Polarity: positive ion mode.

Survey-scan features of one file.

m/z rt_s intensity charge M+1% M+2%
184.984 730 2.6e1 - - -
113.017 731 2.3e1 - - -
158.963 731 4.8e1 - - -
456.299 731 2.0e1 - - -
597.296 732 4.6e1 - - -
327.253 732 1.8e1 - - -
349.297 733 4.3e1 - - -
415.222 733 2.4e1 - - -
140.998 733 2.2e1 - - -
518.328 733 1.8e1 - - -
143.963 733 3.4e1 - - -
489.165 733 1.8e1 - - -
115.968 734 2.1e1 - - -
532.393 734 1.8e1 - - -
433.234 734 4.4e1 - - -
480.307 734 2.8e1 - - -
128.955 734 2.2e1 - - -
243.888 734 1.9e1 - - -
261.221 735 2.0e1 - - -
597.312 735 4.4e1 - - -
433.237 737 5.0e1 - - -
141.962 737 4.6e1 - - -
140.997 737 2.8e1 - - -
261.227 737 2.1e1 - - -
415.312 738 2.9e1 - - -
335.266 738 6.4e1 - - -
113.966 739 4.2e1 - - -
524.371 739 2.1e1 - - -
143.959 739 3.3e1 - - -
321.188 740 1.9e1 - - -
115.966 740 3.3e1 - - -
182.974 741 3.1e1 - - -
143.963 741 3.8e1 - - -
184.987 742 4.5e1 - - -
113.014 742 2.0e1 - - -
139.992 743 5.9e1 - - -
158.964 744 4.8e1 - - -
243.887 744 1.9e1 - - -
140.995 744 3.2e1 - - -
111.519 745 4.2e1 - - -
480.316 746 7.4e1 - - -
141.965 746 4.8e1 - - -
507.276 746 2.0e1 - - -
335.265 749 7.9e1 - - -
480.310 749 6.8e1 1 33 -
556.442 750 2.5e1 - - -
101.070 750 1.7e1 - - -
100.509 751 6.1e1 - - -
111.521 751 3.9e1 - - -
182.965 751 2.9e1 - - -
140.993 753 2.9e1 - - -
184.991 753 3.7e1 - - -
468.395 753 2.8e1 - - -
139.987 754 6.5e1 - - -
556.451 754 2.3e1 - - -
241.886 754 1.9e1 - - -
149.027 756 3.5e1 - - -
473.349 756 4.1e1 - - -
186.983 756 2.8e1 - - -
139.991 757 5.6e1 - - -
143.960 758 3.6e1 - - -
100.012 758 1.7e1 - - -
158.967 758 3.6e1 - - -
468.397 759 4.8e1 - - -
512.414 759 4.1e1 - - -
452.390 760 3.2e1 - - -
112.517 760 2.2e1 - - -
113.016 760 3.0e1 - - -
115.966 761 4.2e1 - - -
184.985 761 4.5e1 - - -
517.374 762 2.1e1 - - -
139.989 762 6.7e1 - - -
622.367 762 3.5e1 - - -
424.364 762 3.4e1 - - -
451.367 762 3.0e1 - - -
141.959 763 4.2e1 - - -
580.329 763 1.8e1 - - -
113.967 764 4.0e1 - - -
143.963 764 3.9e1 - - -
112.517 764 2.5e1 - - -
141.986 764 4.2e1 - - -
407.342 764 3.5e1 - - -
517.384 764 1.8e1 - - -
429.320 765 7.2e1 - - -
165.989 766 2.3e1 - - -
588.372 766 4.3e1 - - -
556.435 766 2.1e1 - - -
141.990 766 1.9e1 - - -
143.961 768 4.8e1 - - -
140.998 768 2.8e1 - - -
158.966 770 3.4e1 - - -
243.888 770 2.8e1 - - -
363.316 771 3.4e1 - - -
182.973 771 3.3e1 - - -
512.417 771 2.2e1 - - -
184.990 772 4.2e1 - - -
489.260 772 4.7e1 - - -
115.967 773 3.8e1 - - -
471.253 773 3.7e1 - - -
408.365 773 4.0e1 - - -
531.268 774 2.8e1 - - -
385.303 775 3.9e1 - - -
546.321 776 6.3e1 1 40 -
813.477 776 1.9e1 - - -
184.986 776 4.3e1 - - -
565.203 776 3.5e1 - - -
452.392 776 2.1e1 - - -
113.964 777 3.2e1 - - -
182.970 777 3.3e1 - - -
497.318 777 2.7e1 - - -
813.465 777 2.2e1 - - -
241.888 777 2.1e1 - - -
563.209 777 2.0e1 - - -
489.271 778 4.2e1 - - -
464.228 778 1.9e1 - - -
712.481 778 6.6e1 1 35 -
111.520 778 4.7e1 - - -
693.453 778 3.6e1 1 51 -
363.320 778 3.2e1 - - -
532.410 779 6.8e1 - - -
659.365 779 6.4e1 - - -
491.280 779 4.9e1 - - -
926.428 779 2.3e1 - - -
622.377 779 2.6e1 - - -
719.865 779 1.9e1 - - -
101.072 779 1.8e1 - - -
895.497 780 7.6e1 - - -
139.988 780 5.9e1 - - -
113.968 780 2.9e1 - - -
303.691 780 2.7e1 - - -
140.996 781 3.8e1 - - -
158.963 781 3.3e1 - - -
531.266 781 2.7e1 - - -
589.385 781 1.8e1 - - -
154.984 781 1.7e1 - - -
747.440 782 3.8e1 - - -
660.365 782 3.5e1 - - -
468.404 782 1.7e1 - - -
509.292 783 8.2e1 - - -
545.383 783 7.9e1 - - -
335.266 783 6.3e1 - - -
719.369 783 2.4e1 - - -
742.481 783 3.7e1 1 49 -
364.341 783 2.8e1 - - -
876.511 783 1.9e1 - - -
659.372 784 7.7e1 - - -
335.261 784 6.5e1 - - -
588.376 784 4.7e1 - - -
271.087 784 3.4e1 - - -
902.484 784 2.7e1 - - -
693.463 784 7.0e1 - - -
926.445 784 3.7e1 - - -
341.267 784 1.9e1 - - -
546.395 785 4.1e1 - - -
184.984 785 3.9e1 - - -
464.222 785 3.2e1 - - -
467.219 785 3.1e1 - - -
595.299 785 5.1e1 - - -
466.718 785 3.0e1 - - -
694.466 786 2.0e1 - - -
101.075 786 1.9e1 - - -
279.197 786 1.9e1 - - -
550.418 788 3.4e1 - - -
261.221 788 2.3e1 - - -
353.275 788 6.1e1 - - -
182.965 789 3.6e1 - - -
113.965 789 2.5e1 - - -
223.990 789 1.8e1 - - -
141.980 791 4.6e1 - - -
546.387 791 2.6e1 - - -
243.890 791 2.3e1 - - -
338.275 792 8.2e1 - - -
115.967 793 3.1e1 - - -
141.955 793 2.9e1 - - -
493.173 793 2.5e1 - - -
182.970 794 2.7e1 - - -
435.256 794 8.2e1 - - -
111.521 795 5.4e1 - - -
869.492 795 3.1e1 - - -
491.177 796 5.7e1 - - -
869.510 796 3.7e1 1 35 -
435.250 797 8.0e1 - - -
263.240 797 5.9e1 - - -
112.518 797 3.1e1 - - -
101.070 797 2.2e1 - - -
489.171 798 2.3e1 - - -
335.261 798 2.5e1 - - -
545.387 798 2.1e1 - - -
100.013 799 2.1e1 - - -
110.018 799 2.6e1 - - -
241.890 800 2.7e1 - - -
418.249 800 2.4e1 - - -
142.994 800 1.8e1 - - -
128.953 800 1.7e1 - - -
353.271 801 7.6e1 1 30 -
141.958 801 2.8e1 - - -
493.169 801 3.0e1 - - -
115.965 802 2.5e1 - - -
101.072 802 2.0e1 - - -
435.260 803 4.7e1 - - -
140.997 804 3.4e1 - - -
113.015 805 3.3e1 - - -
110.020 805 3.0e1 - - -
243.886 805 3.0e1 - - -
142.991 805 2.0e1 - - -
141.985 805 3.3e1 - - -
143.961 806 4.8e1 - - -
113.965 806 2.7e1 - - -
113.017 807 3.4e1 - - -
184.987 808 4.9e1 - - -
101.075 808 2.0e1 - - -
509.287 809 3.2e1 - - -
270.606 809 2.4e1 - - -
524.374 809 1.9e1 - - -
338.278 810 2.8e1 - - -
186.979 810 2.5e1 - - -
271.096 810 4.2e1 - - -
464.211 810 2.6e1 - - -
443.328 810 2.3e1 - - -
641.114 810 1.8e1 - - -
417.247 811 4.5e1 - - -
1021.444 811 4.1e1 1 60 -
918.515 811 2.6e1 - - -
492.285 811 2.4e1 - - -
1019.456 811 1.9e1 - - -
291.615 811 2.2e1 - - -
241.888 811 2.0e1 - - -
290.611 812 5.9e1 - - -
115.967 812 2.9e1 - - -
587.360 812 1.7e1 - - -
529.386 812 5.7e1 1 50 -
967.540 812 3.8e1 - - -
529.391 813 6.0e1 1 47 -
894.518 813 2.5e1 - - -
640.121 813 1.7e1 - - -
537.190 813 5.0e1 - - -
304.978 813 4.8e1 - - -
509.294 813 4.8e1 - - -
435.259 813 2.6e1 - - -
145.958 813 2.0e1 - - -
1024.466 813 2.0e1 - - -
705.342 813 1.8e1 - - -
893.485 814 4.4e1 - - -
947.540 814 3.0e1 1 66 -
889.540 814 2.1e1 - - -
536.190 814 4.0e1 - - -
291.117 814 1.9e1 - - -
263.238 814 1.8e1 - - -
491.284 815 6.3e1 - - -
888.527 815 3.5e1 - - -
1019.466 815 3.1e1 - - -
538.191 816 3.7e1 - - -
243.890 816 3.1e1 - - -
158.961 816 2.0e1 - - -
973.433 816 1.8e1 - - -
491.277 816 6.6e1 - - -
512.230 816 3.5e1 - - -
991.562 816 3.1e1 - - -
243.882 816 2.1e1 - - -
1121.387 817 1.8e1 - - -
894.500 817 1.7e1 - - -
473.271 817 5.5e1 - - -
967.552 817 4.3e1 - - -
539.687 817 2.1e1 - - -
484.274 818 6.6e1 - - -
537.196 818 5.8e1 - - -
506.263 818 5.8e1 - - -
536.179 818 4.2e1 - - -
443.332 818 1.9e1 - - -
142.992 818 1.7e1 - - -
184.984 818 4.8e1 - - -
987.526 818 4.5e1 - - -
534.285 818 3.6e1 1 52 -
290.614 819 8.2e1 - - -
291.608 819 3.7e1 - - -
947.520 819 3.7e1 - - -
300.984 819 3.6e1 - - -
270.602 819 3.1e1 - - -
521.244 819 2.6e1 - - -
263.242 819 2.5e1 - - -
540.692 819 1.9e1 - - -
693.199 819 1.7e1 - - -
511.235 819 7.6e1 2 48 -
711.216 819 6.3e1 - - -
917.521 819 5.0e1 - - -
528.345 819 4.3e1 - - -
578.195 819 4.2e1 - - -
685.134 819 2.2e1 - - -
492.281 819 1.7e1 - - -
711.204 820 5.1e1 - - -
435.262 820 2.3e1 - - -
633.413 820 1.8e1 - - -
1021.463 820 7.7e1 1 46 -
115.966 820 2.7e1 - - -
511.228 821 6.9e1 - - -
988.530 821 2.3e1 - - -
399.309 821 1.9e1 - - -
888.513 821 1.7e1 - - -
543.194 822 2.4e1 - - -
143.964 822 4.4e1 - - -
443.338 822 2.0e1 - - -
639.125 823 2.7e1 - - -
271.096 823 4.3e1 - - -
491.179 823 1.9e1 - - -
182.963 824 2.7e1 - - -
633.420 824 1.7e1 - - -
834.604 825 2.5e1 - - -
113.965 825 2.0e1 - - -
580.225 826 1.8e1 - - -
525.381 827 4.3e1 - - -
101.072 827 2.4e1 - - -
112.517 828 3.2e1 - - -
245.884 828 1.9e1 - - -
263.242 828 4.1e1 - - -
270.601 828 1.8e1 - - -
139.988 829 7.4e1 - - -
141.985 829 4.5e1 - - -
263.237 829 3.4e1 - - -
110.020 829 2.8e1 - - -
599.407 829 2.7e1 - - -
468.381 829 2.0e1 - - -
417.244 829 8.2e1 - - -
184.987 829 5.6e1 - - -
545.385 829 4.4e1 - - -
243.890 829 3.8e1 - - -
115.966 829 3.2e1 - - -
746.572 829 2.4e1 - - -
418.258 829 2.2e1 - - -
223.988 829 1.7e1 - - -
491.160 830 2.0e1 - - -
145.954 830 2.0e1 - - -
452.406 830 2.2e1 - - -
100.016 830 2.0e1 - - -
284.908 830 1.7e1 - - -
364.341 831 1.7e1 - - -
465.267 833 5.1e1 - - -
143.961 833 5.5e1 - - -
101.069 835 2.2e1 - - -
165.989 835 2.1e1 - - -
113.016 836 3.3e1 - - -
184.987 836 6.7e1 - - -
140.998 838 4.4e1 - - -
112.518 838 3.8e1 - - -
158.963 839 2.0e1 - - -
165.994 839 1.7e1 - - -
141.980 839 4.5e1 - - -
617.419 840 3.3e1 - - -
284.920 840 2.3e1 - - -
141.984 841 5.0e1 - - -
243.889 841 4.5e1 - - -
550.396 841 2.7e1 - - -
615.402 841 2.4e1 - - -
600.424 841 3.6e1 - - -
633.421 841 2.8e1 - - -
383.260 841 1.7e1 - - -
599.415 842 5.0e1 - - -
634.418 842 2.0e1 - - -
100.509 844 7.5e1 - - -
100.013 844 1.9e1 - - -
491.170 844 1.8e1 - - -
264.241 844 3.0e1 - - -
411.209 844 1.9e1 - - -
241.889 844 1.7e1 - - -
186.977 845 3.5e1 - - -
245.228 845 2.9e1 - - -
115.968 845 2.7e1 - - -
113.963 845 1.7e1 - - -
143.963 845 6.8e1 - - -
145.959 845 2.8e1 - - -
338.283 845 1.9e1 - - -
355.287 846 5.3e1 - - -
243.886 846 4.9e1 - - -
452.398 846 3.6e1 - - -
284.912 847 2.3e1 - - -
397.387 847 2.1e1 - - -
112.521 848 3.1e1 - - -
374.316 848 2.2e1 - - -
101.075 848 2.1e1 - - -
399.315 848 1.7e1 - - -
141.984 848 3.6e1 - - -
115.962 848 2.4e1 - - -
110.016 848 1.7e1 - - -
610.367 849 4.1e1 - - -
422.378 849 2.1e1 - - -
223.178 849 2.1e1 - - -
109.101 849 1.8e1 - - -
333.157 849 5.0e1 - - -
243.214 849 2.2e1 - - -
616.412 850 3.1e1 - - -
235.169 850 2.2e1 - - -
109.104 850 2.3e1 - - -
1048.613 851 2.6e1 - - -
1045.616 851 8.4e1 - - -
186.987 852 1.7e1 - - -
749.429 853 6.1e1 - - -
867.319 853 6.0e1 1 47 -
807.391 853 3.5e1 - - -
569.343 853 1.8e1 - - -
811.527 853 6.4e1 1 60 -
714.481 853 5.4e1 - - -
